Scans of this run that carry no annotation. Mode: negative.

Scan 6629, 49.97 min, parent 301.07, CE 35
106.91 <6%>, 149.08 <5%>, 150.92 <100%>, 152.00 <9%>, 165.03 <4%>, 177.06 <9%>, 257.05 <4%>, 285.99 <5%>

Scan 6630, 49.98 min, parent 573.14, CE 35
207.05 <3%>, 208.85 <3%>, 271.12 <44%>, 300.93 <100%>, 348.09 <8%>, 349.18 <4%>, 349.89 <5%>, 451.05 <4%>, 513.17 <4%>, 525.85 <8%>, 526.86 <10%>, 527.75 <4%>, 528.84 <3%>

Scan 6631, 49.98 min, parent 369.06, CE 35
300.96 <100%>, 302.01 <16%>

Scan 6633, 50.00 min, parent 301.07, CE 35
106.91 <6%>, 149.00 <3%>, 150.89 <100%>, 151.99 <6%>, 164.86 <6%>, 176.97 <8%>, 242.01 <2%>, 257.08 <4%>, 286.01 <5%>

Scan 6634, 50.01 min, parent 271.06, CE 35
107.00 <4%>, 119.05 <3%>, 124.99 <2%>, 150.92 <100%>, 151.98 <8%>, 164.94 <4%>, 176.90 <16%>

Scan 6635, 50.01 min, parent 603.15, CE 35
301.05 <100%>, 380.04 <2%>

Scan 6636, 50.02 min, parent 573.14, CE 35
207.01 <2%>, 271.07 <48%>, 285.04 <4%>, 301.14 <100%>, 306.11 <4%>, 347.82 <8%>, 348.74 <2%>, 349.78 <5%>, 437.83 <2%>, 504.80 <4%>, 526.35 <6%>, 528.70 <5%>

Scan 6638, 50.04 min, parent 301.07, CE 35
106.92 <6%>, 148.99 <3%>, 150.91 <100%>, 151.93 <8%>, 164.91 <6%>, 176.99 <10%>, 257.08 <3%>, 286.10 <6%>

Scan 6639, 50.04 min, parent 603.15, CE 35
301.03 <100%>, 380.10 <2%>, 601.28 <2%>

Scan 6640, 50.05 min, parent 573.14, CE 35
271.02 <42%>, 301.12 <100%>, 347.85 <7%>, 451.12 <2%>, 526.70 <6%>

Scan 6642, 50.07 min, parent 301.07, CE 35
107.02 <5%>, 149.06 <5%>, 150.90 <100%>, 151.98 <7%>, 165.02 <6%>, 177.03 <8%>, 256.96 <3%>, 285.95 <5%>

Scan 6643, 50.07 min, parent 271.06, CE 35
92.86 <2%>, 106.91 <3%>, 118.95 <2%>, 125.05 <3%>, 150.93 <100%>, 151.93 <6%>, 164.94 <5%>, 176.94 <19%>

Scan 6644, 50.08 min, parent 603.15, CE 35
300.99 <100%>, 379.89 <2%>

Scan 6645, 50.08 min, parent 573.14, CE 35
271.05 <36%>, 301.03 <100%>, 347.91 <3%>, 349.97 <2%>

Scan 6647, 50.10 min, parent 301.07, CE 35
106.90 <6%>, 149.08 <4%>, 150.95 <100%>, 151.96 <7%>, 165.04 <7%>, 177.04 <9%>, 257.07 <5%>, 285.88 <7%>

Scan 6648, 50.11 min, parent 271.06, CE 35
106.95 <3%>, 119.00 <2%>, 124.94 <2%>, 150.93 <100%>, 151.91 <7%>, 164.95 <5%>, 176.92 <21%>

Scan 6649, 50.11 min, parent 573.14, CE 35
270.95 <32%>, 301.05 <100%>, 347.70 <2%>

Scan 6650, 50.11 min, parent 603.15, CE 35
301.02 <100%>

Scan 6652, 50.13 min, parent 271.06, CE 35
107.02 <3%>, 119.06 <2%>, 150.93 <100%>, 151.89 <8%>, 164.99 <4%>, 176.92 <21%>, 178.01 <2%>, 227.02 <2%>

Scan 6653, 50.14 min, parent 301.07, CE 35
106.96 <5%>, 149.07 <5%>, 150.95 <100%>, 151.92 <7%>, 164.99 <7%>, 177.02 <9%>, 257.00 <3%>, 286.07 <9%>

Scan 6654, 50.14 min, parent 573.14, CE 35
270.99 <29%>, 301.01 <100%>

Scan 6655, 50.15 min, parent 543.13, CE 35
271.02 <100%>, 301.05 <20%>, 302.04 <2%>, 415.13 <3%>

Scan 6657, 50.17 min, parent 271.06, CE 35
106.86 <4%>, 125.01 <2%>, 150.96 <100%>, 151.99 <7%>, 164.99 <5%>, 176.98 <22%>, 177.95 <2%>

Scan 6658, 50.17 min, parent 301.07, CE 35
106.95 <4%>, 148.96 <4%>, 150.98 <100%>, 151.94 <10%>, 164.92 <5%>, 176.98 <9%>, 257.09 <3%>, 285.93 <10%>

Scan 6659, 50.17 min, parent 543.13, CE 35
270.96 <100%>, 300.99 <8%>

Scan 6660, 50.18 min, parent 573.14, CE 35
271.06 <33%>, 301.02 <100%>

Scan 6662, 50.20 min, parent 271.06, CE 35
92.94 <2%>, 106.95 <3%>, 118.92 <3%>, 124.95 <3%>, 150.94 <100%>, 151.95 <7%>, 164.96 <4%>, 176.94 <24%>, 178.05 <3%>

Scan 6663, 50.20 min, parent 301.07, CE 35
106.94 <4%>, 148.99 <4%>, 150.90 <100%>, 151.98 <6%>, 164.95 <6%>, 177.02 <10%>, 256.96 <4%>, 286.05 <13%>, 286.99 <2%>

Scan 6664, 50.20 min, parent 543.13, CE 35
270.99 <100%>, 301.01 <3%>

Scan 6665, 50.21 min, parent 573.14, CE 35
271.04 <31%>, 301.02 <100%>

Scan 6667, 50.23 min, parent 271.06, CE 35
106.93 <4%>, 119.01 <3%>, 124.93 <3%>, 150.95 <100%>, 152.04 <6%>, 165.08 <6%>, 176.96 <24%>

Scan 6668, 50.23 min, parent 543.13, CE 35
270.99 <100%>

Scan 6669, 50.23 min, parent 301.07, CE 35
106.93 <5%>, 149.02 <5%>, 150.97 <100%>, 152.03 <6%>, 164.96 <7%>, 177.04 <9%>, 181.04 <2%>, 242.03 <2%>, 257.06 <4%>, 283.11 <2%>, 285.90 <17%>, 287.09 <3%>

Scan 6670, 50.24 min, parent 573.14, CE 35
271.02 <29%>, 300.96 <100%>

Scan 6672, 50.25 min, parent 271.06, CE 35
93.00 <3%>, 106.91 <4%>, 118.98 <3%>, 125.03 <2%>, 150.92 <100%>, 151.98 <7%>, 164.94 <4%>, 176.97 <25%>, 227.06 <2%>

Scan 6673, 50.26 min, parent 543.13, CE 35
270.94 <100%>

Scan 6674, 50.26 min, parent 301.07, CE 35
106.97 <4%>, 148.97 <5%>, 150.88 <100%>, 151.90 <6%>, 164.97 <5%>, 176.88 <9%>, 181.01 <2%>, 257.07 <3%>, 258.09 <2%>, 282.92 <3%>, 286.00 <30%>, 287.09 <3%>

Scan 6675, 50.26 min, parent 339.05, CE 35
270.98 <100%>, 272.02 <14%>, 292.93 <4%>

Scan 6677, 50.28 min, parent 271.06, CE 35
92.90 <3%>, 106.94 <4%>, 119.04 <3%>, 150.95 <100%>, 151.93 <8%>, 165.00 <5%>, 176.93 <26%>, 177.99 <2%>

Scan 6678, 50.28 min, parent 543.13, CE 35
271.01 <100%>

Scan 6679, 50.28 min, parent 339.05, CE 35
271.03 <100%>, 272.00 <16%>, 293.02 <4%>

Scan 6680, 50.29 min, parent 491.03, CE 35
160.95 <5%>, 218.97 <33%>, 270.97 <100%>

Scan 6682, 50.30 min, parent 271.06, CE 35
92.96 <2%>, 106.91 <3%>, 119.05 <3%>, 125.01 <3%>, 150.88 <100%>, 151.97 <6%>, 164.98 <4%>, 176.87 <21%>, 177.98 <2%>

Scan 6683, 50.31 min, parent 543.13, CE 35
270.97 <100%>

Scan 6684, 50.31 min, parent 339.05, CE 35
271.04 <100%>, 271.99 <12%>, 292.97 <3%>

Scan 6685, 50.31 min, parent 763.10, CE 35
271.16 <75%>, 463.17 <10%>, 490.22 <89%>, 541.15 <22%>, 542.55 <100%>, 626.48 <17%>, 627.22 <12%>, 649.91 <21%>, 653.14 <10%>, 663.30 <15%>, 667.88 <13%>, 670.80 <10%>, 686.28 <18%>, 694.35 <15%>, 699.50 <25%>, 705.42 <18%>, 714.81 <25%>, 715.73 <34%>, 716.71 <45%>, 727.16 <18%>, 738.74 <10%>, 742.82 <13%>

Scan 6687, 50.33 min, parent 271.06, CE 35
93.05 <2%>, 107.02 <4%>, 119.01 <3%>, 124.93 <3%>, 150.92 <100%>, 151.98 <7%>, 164.95 <5%>, 176.92 <25%>, 177.89 <2%>

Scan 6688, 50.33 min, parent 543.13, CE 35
271.01 <100%>

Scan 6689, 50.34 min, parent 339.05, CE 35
271.04 <100%>, 271.96 <13%>, 292.97 <3%>

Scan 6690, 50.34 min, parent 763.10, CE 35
270.99 <92%>, 272.12 <11%>, 306.25 <7%>, 479.05 <22%>, 490.05 <32%>, 490.72 <96%>, 492.29 <9%>, 519.24 <11%>, 541.08 <25%>, 542.02 <18%>, 573.81 <7%>, 588.45 <7%>, 597.06 <7%>, 619.81 <15%>, 680.12 <19%>, 691.99 <6%>, 693.24 <6%>, 694.07 <15%>, 712.31 <13%>, 716.09 <54%>, 717.01 <100%>, 718.31 <20%>

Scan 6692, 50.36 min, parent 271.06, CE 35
107.00 <3%>, 119.10 <3%>, 124.91 <3%>, 150.90 <100%>, 151.86 <7%>, 165.02 <5%>, 176.90 <24%>

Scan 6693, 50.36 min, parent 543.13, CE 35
271.00 <100%>

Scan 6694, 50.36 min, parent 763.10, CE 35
271.02 <100%>, 380.10 <6%>, 489.14 <33%>, 489.91 <15%>, 490.56 <65%>, 507.38 <9%>, 534.89 <17%>, 536.31 <9%>, 540.05 <6%>, 542.11 <24%>, 592.25 <12%>, 613.63 <11%>, 640.76 <11%>, 679.17 <6%>, 696.14 <7%>, 705.10 <14%>, 714.95 <35%>, 715.82 <32%>, 716.80 <61%>, 725.65 <6%>, 743.96 <8%>, 745.10 <37%>

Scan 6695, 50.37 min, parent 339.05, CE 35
271.01 <100%>, 272.00 <15%>, 292.93 <4%>

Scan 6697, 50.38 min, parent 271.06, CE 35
92.98 <2%>, 107.03 <4%>, 119.10 <3%>, 124.91 <3%>, 150.90 <100%>, 151.97 <6%>, 164.97 <5%>, 176.90 <23%>, 178.02 <2%>

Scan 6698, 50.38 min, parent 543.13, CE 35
271.03 <100%>

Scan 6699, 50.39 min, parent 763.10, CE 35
271.07 <75%>, 302.97 <11%>, 392.26 <9%>, 479.11 <37%>, 490.43 <43%>, 491.12 <10%>, 517.83 <9%>, 541.32 <11%>, 542.15 <35%>, 593.03 <9%>, 601.25 <11%>, 616.21 <12%>, 692.69 <8%>, 693.94 <9%>, 696.98 <8%>, 714.83 <11%>, 715.93 <46%>, 716.81 <100%>, 717.76 <20%>, 719.12 <11%>, 743.04 <18%>, 746.22 <15%>

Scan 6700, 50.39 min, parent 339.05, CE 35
270.98 <100%>, 271.97 <14%>, 293.08 <3%>

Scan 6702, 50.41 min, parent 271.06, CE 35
107.01 <4%>, 118.99 <3%>, 125.01 <2%>, 150.90 <100%>, 152.00 <8%>, 164.94 <5%>, 176.91 <24%>, 178.02 <2%>

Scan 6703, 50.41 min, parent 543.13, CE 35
271.04 <100%>

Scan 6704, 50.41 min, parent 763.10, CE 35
271.15 <51%>, 371.90 <7%>, 391.04 <7%>, 490.34 <56%>, 492.35 <16%>, 537.09 <7%>, 540.78 <26%>, 542.91 <18%>, 692.86 <12%>, 694.98 <7%>, 700.17 <8%>, 711.04 <8%>, 712.89 <8%>, 714.66 <20%>, 715.75 <50%>, 716.68 <100%>, 718.99 <28%>, 720.42 <11%>, 736.34 <8%>, 742.97 <15%>, 745.96 <9%>, 754.43 <12%>

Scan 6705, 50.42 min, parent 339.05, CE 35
271.01 <100%>, 272.01 <10%>, 292.94 <3%>

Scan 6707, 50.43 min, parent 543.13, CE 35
271.04 <100%>
